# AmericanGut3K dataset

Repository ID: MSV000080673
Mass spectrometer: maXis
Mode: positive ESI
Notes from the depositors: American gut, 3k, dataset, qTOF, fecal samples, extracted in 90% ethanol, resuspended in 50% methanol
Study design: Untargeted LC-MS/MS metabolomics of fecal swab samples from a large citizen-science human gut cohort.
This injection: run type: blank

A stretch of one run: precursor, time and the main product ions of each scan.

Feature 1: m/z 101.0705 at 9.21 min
1. 101.0701:100
2. 98.9840:5

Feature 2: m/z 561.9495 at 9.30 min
1. 310.3104:100
2. 282.2794:87
3. 327.3371:17
4. 281.2949:17
5. 309.3268:15
6. 299.3042:14
7. 311.3139:13
8. 283.2833:6
9. 559.3790:6
10. 559.5208:4

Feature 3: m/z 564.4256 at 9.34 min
1. 310.3111:100
2. 282.2798:93
3. 299.3048:26
4. 564.4301:24
5. 309.3292:23
6. 281.2949:21
7. 311.3156:19
8. 327.3387:18
9. 283.2822:17
10. 328.3413:5
11. 562.3296:4
12. 300.3086:3
13. 561.4002:3
14. 561.3265:2
15. 312.3159:2

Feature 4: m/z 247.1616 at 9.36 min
1. 124.0860:100
2. 165.1145:21
3. 211.1056:9
4. 162.0965:8
5. 231.1443:7
6. 107.9625:7
7. 137.1101:7
8. 203.0929:6
9. 125.0894:6
10. 206.1308:6
11. 148.0884:5
12. 204.1010:4

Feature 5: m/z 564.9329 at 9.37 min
1. 310.3109:100
2. 282.2794:92
3. 564.9344:31
4. 283.2841:20
5. 327.3379:20
6. 299.3038:19
7. 311.3124:17
8. 309.3259:16
9. 281.2971:15
10. 300.3072:9
11. 562.3331:6
12. 563.3721:5
13. 312.3231:2
14. 284.2847:2
15. 561.4039:2
16. 563.3349:2

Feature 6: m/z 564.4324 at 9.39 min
1. 310.3101:100
2. 282.2791:91
3. 564.4320:43
4. 311.3124:22
5. 283.2814:20
6. 327.3378:17
7. 309.3312:14
8. 299.3047:14
9. 281.2891:10
10. 561.3257:8
11. 561.3787:6
12. 562.3281:5
13. 328.3388:4
14. 85.1003:3
15. 312.3217:3
16. 243.1658:2
17. 82.0739:2

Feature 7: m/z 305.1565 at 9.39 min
1. 305.1570:100
2. 212.2374:10
3. 303.1358:8
4. 303.3124:7
5. 168.0321:5
6. 261.8363:5
7. 148.0446:4
8. 160.0869:4

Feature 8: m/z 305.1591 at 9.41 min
1. 305.1610:100
2. 303.1017:6
3. 80.9456:5
4. 277.2667:5
5. 137.0195:5
6. 81.0669:4
7. 138.9036:4
8. 249.0920:4
9. 164.9116:4
10. 113.0588:4
11. 168.0374:3
12. 82.9426:3
13. 303.3156:3

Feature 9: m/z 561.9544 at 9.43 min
1. 282.2821:100
2. 559.3814:73
3. 310.3089:70
4. 560.3906:40
5. 559.5175:39
6. 327.3361:22
7. 311.3088:16
8. 309.3268:15
9. 281.2914:15
10. 155.1772:14
11. 515.3155:11
12. 299.3124:10
13. 283.2828:10
14. 300.3187:9
15. 140.0672:8
16. 399.3256:8
17. 457.2784:8
18. 559.1233:8
19. 299.2778:7
20. 226.9505:7
21. 312.3112:7
22. 225.1073:7
23. 470.3895:7
24. 559.2361:7
25. 559.4656:7
26. 341.1962:6
27. 559.1620:6
28. 228.9567:6

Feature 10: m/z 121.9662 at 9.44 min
1. 121.9662:100
2. 82.0649:9
3. 80.9393:8
4. 83.0600:7

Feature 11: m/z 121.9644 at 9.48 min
1. 121.9655:100
2. 80.9388:11

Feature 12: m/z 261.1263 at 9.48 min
1. 261.1284:100
2. 157.0857:14
3. 135.0497:10
4. 201.1025:8
5. 244.1332:8
6. 219.1328:5

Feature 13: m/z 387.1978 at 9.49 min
1. 387.2004:100
2. 385.2595:55
3. 385.3509:10
4. 321.1362:9
5. 241.1852:7
6. 385.1861:7
7. 252.9119:7
8. 385.0020:7
9. 101.0699:7
10. 190.9072:7
11. 338.3017:6
12. 218.9177:6
13. 219.0252:6
14. 255.1587:5
15. 266.9041:5
16. 342.2462:5
17. 202.8986:5
18. 257.9977:5
19. 299.0789:4
20. 338.3760:4

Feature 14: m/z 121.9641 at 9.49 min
1. 121.9660:100
2. 95.0629:18
3. 104.0616:15

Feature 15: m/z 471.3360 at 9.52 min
1. 468.4661:100
2. 469.3144:86
3. 183.0830:67
4. 469.3740:57
5. 132.9932:55
6. 234.0237:55
7. 336.8191:53
8. 400.9794:53
9. 138.9028:51
10. 289.1374:51
11. 179.1756:49
12. 403.1916:49
13. 192.9084:47
14. 423.3593:47
15. 138.0649:45
16. 80.9480:43
17. 353.2051:39
18. 443.9544:37
19. 468.2660:35
20. 338.8028:33
21. 414.0790:33

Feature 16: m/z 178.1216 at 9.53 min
1. 119.0506:100
2. 91.0518:42
3. 120.0535:37
4. 134.0680:31
5. 161.1324:29

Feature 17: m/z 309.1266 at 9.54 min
1. 307.1645:100
2. 84.0499:95
3. 175.1334:89
4. 158.0739:84
5. 226.0142:73
6. 285.8631:70
7. 137.1310:68
8. 247.0840:65
9. 240.1214:57
10. 193.0673:54
11. 221.1169:54
12. 140.8992:49
13. 268.3065:46

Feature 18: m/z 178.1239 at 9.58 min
1. 178.1238:100
2. 119.0507:19
3. 139.1093:8
4. 96.0796:8
5. 97.0640:8
6. 162.0666:7
7. 135.0571:7
8. 151.1234:7
9. 161.0997:7

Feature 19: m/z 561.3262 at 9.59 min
1. 561.3267:100
2. 559.3810:91
3. 559.5222:48
4. 282.2846:23
5. 311.3129:13
6. 158.9633:11
7. 222.8687:9
8. 245.1371:8
9. 87.9748:7
10. 90.9728:7
11. 133.0809:7
12. 156.9859:7
13. 273.1741:7
14. 427.0172:7
15. 248.9760:6
16. 233.0215:6
17. 518.9625:6
18. 303.2336:6
19. 312.2668:6
20. 457.2653:6
21. 187.1029:6
22. 369.2205:6
23. 517.3386:6
24. 518.9961:6

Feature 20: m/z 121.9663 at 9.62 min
1. 121.9664:100
2. 113.9636:12
3. 107.0615:12
4. 108.9435:8

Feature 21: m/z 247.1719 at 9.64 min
1. 124.0859:100
2. 80.9486:15
3. 148.0840:11
4. 206.1449:10
5. 125.0892:8
6. 127.0581:6
7. 134.9687:6
8. 165.1213:6
9. 107.0615:5
10. 189.0647:4
11. 106.0835:4
12. 124.0334:4
13. 174.1198:3
14. 229.1213:3
15. 135.9950:3
16. 189.1121:3
17. 107.9671:3
18. 84.0656:3

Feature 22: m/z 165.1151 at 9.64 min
1. 124.0870:100
2. 165.1141:87
3. 83.0577:19
4. 148.0865:16
5. 125.0712:15
6. 80.9495:6
7. 121.0662:5
8. 134.0597:5
9. 122.0684:5
10. 148.0545:4
11. 84.0437:3
12. 147.0907:3

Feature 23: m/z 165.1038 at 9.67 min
1. 124.0873:100
2. 83.0612:18
3. 148.0871:17
4. 123.0891:11
5. 80.9488:5

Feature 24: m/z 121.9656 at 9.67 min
1. 121.9658:100
2. 122.0962:34
3. 122.0677:17
4. 122.0468:8
5. 121.0653:6

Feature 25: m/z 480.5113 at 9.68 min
1. 480.5170:100
2. 98.9846:9
3. 158.9608:8
4. 478.8253:6
5. 296.9840:6
6. 318.1727:6
7. 103.0752:5
8. 422.2391:5
9. 252.8741:5
10. 255.8593:5
11. 382.3219:5
12. 478.3022:5
13. 107.9660:4
14. 174.9399:4
15. 295.1174:4
16. 437.0153:4
17. 478.3279:4
18. 279.0591:4
19. 438.3633:4
20. 311.0851:4
21. 413.1101:4
22. 247.0520:4
23. 456.9676:4
24. 138.9044:3
25. 433.1707:3
26. 477.2804:3
27. 442.9631:3

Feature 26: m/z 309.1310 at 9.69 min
1. 309.1282:100
2. 80.9431:9
3. 140.9070:7
4. 149.0938:7
5. 227.0931:6
6. 139.1086:5
7. 220.0616:5
8. 226.9493:5
9. 169.0298:5
10. 83.0844:5
11. 115.1120:5
12. 266.9861:5
13. 216.1721:4
14. 168.0329:4
15. 140.0678:4
16. 268.3000:4
17. 276.1605:4
18. 275.9766:4
19. 179.1000:4

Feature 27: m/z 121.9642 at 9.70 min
1. 121.9656:100
2. 91.0529:11
3. 80.9353:8

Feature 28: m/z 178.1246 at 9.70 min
1. 178.1222:100
2. 119.0488:19
3. 121.0735:5
4. 137.0744:5
5. 160.0919:5

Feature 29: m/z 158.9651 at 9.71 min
1. 90.9756:100
2. 116.0469:7

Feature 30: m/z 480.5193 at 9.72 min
1. 480.5141:100
2. 256.2574:13
3. 128.1481:6
4. 284.8166:5
5. 268.9901:5
6. 85.0986:5
7. 174.0122:5
8. 242.2824:5
9. 192.1128:4
10. 319.1187:4
11. 245.0894:4
12. 312.9408:4
13. 206.1067:4
14. 254.1125:4
15. 349.1916:4
16. 303.1933:4
17. 345.2529:4
18. 148.9363:4
19. 298.2913:4
20. 478.4746:4
21. 420.2363:3
22. 369.7819:3
23. 465.3726:3
24. 178.1239:3
25. 268.3016:3
26. 309.0486:3

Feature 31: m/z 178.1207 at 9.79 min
1. 178.1237:100
2. 119.0498:21
3. 91.0523:9
4. 110.0697:6
5. 138.0546:5

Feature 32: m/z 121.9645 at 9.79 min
1. 121.9655:100
2. 108.9433:5

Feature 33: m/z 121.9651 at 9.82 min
1. 121.9659:100
2. 83.0598:6

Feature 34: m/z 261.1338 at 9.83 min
1. 218.1419:100
2. 90.9675:82
3. 84.0558:61
4. 192.1103:61
5. 136.0504:58
6. 187.0859:58
7. 173.1832:55
8. 244.1452:53
9. 112.9678:50
10. 223.1164:45

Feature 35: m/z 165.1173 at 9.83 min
1. 124.0865:100
2. 148.0850:12
3. 123.0908:10
4. 125.0786:8
5. 120.0872:7
6. 131.0508:6
7. 121.0884:5
8. 84.0431:5
9. 147.0907:5
10. 122.0695:5
11. 84.0645:4
12. 124.0510:4
13. 150.0666:4
14. 83.0582:4
15. 138.1041:4

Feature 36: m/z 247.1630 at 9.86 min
1. 124.0861:100
2. 247.1651:23
3. 165.1117:11
4. 125.0904:9
5. 189.0499:5
6. 230.1409:5
7. 107.9199:4
8. 162.9985:4
9. 228.2310:4
10. 190.1163:3
11. 121.0196:3
12. 189.1134:3
13. 227.2234:2
14. 148.0834:2
15. 123.0492:2
16. 166.1143:2

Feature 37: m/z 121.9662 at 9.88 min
1. 121.9661:100
2. 103.9571:4

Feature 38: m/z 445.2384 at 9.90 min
1. 445.2383:100
2. 443.3391:28
3. 443.2980:22
4. 400.2428:13
5. 399.2690:11
6. 442.3921:9
7. 399.2457:8
8. 401.2148:7
9. 187.0431:7
10. 220.0008:6
11. 399.4727:6
12. 107.9682:6
13. 152.9618:6
14. 404.1874:6
15. 226.9539:5
16. 376.0468:5
17. 162.9950:5
18. 221.1174:5
19. 428.2657:5
20. 379.2114:4
21. 404.8747:4
22. 275.0817:4
23. 299.1242:4

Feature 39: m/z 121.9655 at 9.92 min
1. 121.9668:100
2. 103.9582:10
3. 107.0515:7
4. 108.9477:4

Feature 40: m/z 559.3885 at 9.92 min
1. 515.3255:100
2. 226.9448:86
3. 293.2924:69
4. 557.4515:68
5. 84.0430:54
6. 162.9771:54
7. 287.0465:54
8. 216.9189:53
9. 223.0615:53
10. 90.9752:51
11. 120.9841:47
12. 187.0034:47
13. 87.0426:46
14. 124.0885:46
15. 332.2867:46
16. 344.9324:46
17. 514.8979:46
18. 555.9019:46
19. 519.0085:44
20. 470.5004:42
21. 542.9944:42
22. 330.0542:41
23. 557.4041:41
24. 205.0618:39
25. 364.8941:37
26. 169.0214:36
27. 291.1166:36
28. 336.1377:36

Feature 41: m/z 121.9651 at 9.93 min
1. 121.9656:100
2. 108.9477:3

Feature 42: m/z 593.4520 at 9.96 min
1. 593.4470:100
2. 310.3067:27
3. 488.6544:11
4. 420.6510:10
5. 85.1019:10
6. 423.1360:9
7. 196.9669:9
8. 455.9730:8
9. 523.3888:8
10. 332.8765:8
11. 590.3608:8
12. 292.9642:7
13. 210.9908:7
14. 591.3913:7
15. 312.7601:7
16. 590.7298:7
17. 207.1455:6
18. 522.0858:6
19. 217.9537:6
20. 133.0989:5
21. 371.1627:5
22. 422.1784:5
23. 574.5668:5
24. 301.2082:5
25. 328.3220:5
26. 427.4065:5
27. 323.1947:5
28. 185.1518:5

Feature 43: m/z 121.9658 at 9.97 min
1. 121.9657:100
2. 82.0670:5
3. 118.9406:3

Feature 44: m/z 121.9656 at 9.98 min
1. 121.9662:100
2. 105.0674:4

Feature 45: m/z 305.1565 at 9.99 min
1. 305.1577:100
2. 190.0177:10
3. 168.0387:8
4. 303.1158:7
5. 104.0094:6
6. 237.8378:5
7. 212.2317:5
8. 222.9754:5
9. 178.0761:5
10. 213.2388:4
11. 87.9730:4
12. 91.0507:4
13. 193.1109:3
14. 303.2619:3
15. 265.0396:3
16. 258.0056:3
17. 219.0602:3
18. 237.0003:3

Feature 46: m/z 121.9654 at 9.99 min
1. 121.9656:100
2. 122.0983:9
3. 121.0912:6
4. 122.0676:3

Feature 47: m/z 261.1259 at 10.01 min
1. 261.1279:100
2. 90.9769:8
3. 245.1312:6
4. 108.9811:5
5. 246.1575:5
6. 124.0876:4
7. 158.9577:4
8. 116.0639:4
9. 147.0812:4
10. 164.0699:4

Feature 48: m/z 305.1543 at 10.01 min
1. 212.2474:100
2. 91.0540:98
3. 190.0190:94
4. 303.1457:54
5. 191.0297:41
6. 162.9947:38
7. 168.0411:35
8. 303.3067:34
9. 82.0193:31
10. 171.0298:30
11. 213.2376:30
12. 201.1130:28
13. 303.1898:28
14. 169.0346:27
15. 219.0470:18
16. 179.0568:17
17. 246.1045:17

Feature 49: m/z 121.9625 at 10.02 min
1. 121.9655:100
2. 122.0981:15
3. 121.0745:3
4. 122.0794:2
5. 122.1268:2

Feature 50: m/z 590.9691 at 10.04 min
1. 587.5474:100
2. 588.5527:38
3. 589.3898:32
4. 589.4309:32
5. 226.9530:27
6. 358.9258:19
7. 588.3808:18
8. 175.0341:14
9. 254.9777:12
10. 263.0926:10
11. 274.2470:10
12. 216.9272:10
13. 358.9717:10
14. 427.4209:10
15. 575.5156:10
16. 160.9548:10
17. 140.0672:9
18. 259.0972:9
19. 420.9568:9
20. 255.0507:9
21. 273.1693:9
22. 288.1934:9
23. 310.2586:8
24. 310.3030:8
25. 370.3066:8
26. 254.0500:8
27. 588.8857:8

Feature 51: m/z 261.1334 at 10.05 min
1. 261.1305:100
2. 90.9733:13
3. 202.1015:10
4. 221.1386:8
5. 126.0233:7
6. 159.0285:7
7. 187.1381:7
8. 189.0857:7
9. 228.1383:6
10. 217.1045:5
11. 179.1043:4
